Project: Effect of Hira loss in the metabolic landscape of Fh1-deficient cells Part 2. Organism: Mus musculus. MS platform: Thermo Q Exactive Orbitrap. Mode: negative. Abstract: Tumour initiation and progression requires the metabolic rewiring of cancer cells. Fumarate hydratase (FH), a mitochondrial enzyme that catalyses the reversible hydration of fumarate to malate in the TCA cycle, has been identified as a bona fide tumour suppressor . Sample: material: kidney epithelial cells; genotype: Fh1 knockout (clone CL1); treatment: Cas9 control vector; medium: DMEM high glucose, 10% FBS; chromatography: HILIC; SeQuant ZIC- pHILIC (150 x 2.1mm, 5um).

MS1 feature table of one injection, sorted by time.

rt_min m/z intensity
18.25 134.926 1.3e5
18.25 174.918 1.1e5
18.25 256.864 1.0e5
18.25 116.947 7.4e4
18.27 96.970 8.4e5
18.27 190.892 7.7e4
18.33 106.041 2.1e5
18.33 148.052 9.2e4
18.40 94.981 8.6e5
18.40 798.632 7.9e4
18.42 87.009 3.7e5
18.44 440.803 9.3e4
18.46 676.693 9.8e4
18.46 379.834 7.7e4
18.48 554.755 1.8e5
18.48 472.809 1.7e5
18.48 782.658 7.4e4
18.50 538.781 2.1e5
18.50 516.800 1.3e5
18.50 594.747 1.0e5
18.50 660.719 9.1e4
18.50 578.774 7.8e4
18.53 350.871 5.8e5
18.53 416.842 5.4e5
18.53 73.030 5.4e5
18.53 644.745 1.0e5
18.53 424.830 9.7e4
18.53 363.860 7.4e4
18.55 112.052 3.1e5
18.61 85.030 4.3e5
18.65 456.835 1.9e5
18.68 89.025 8.7e5
18.68 400.868 3.2e5
18.68 522.807 1.3e5
18.68 386.847 1.1e5
18.68 440.861 1.0e5
18.68 312.915 8.6e4
18.68 628.771 8.4e4
18.70 294.904 4.3e5
18.70 334.897 4.1e5
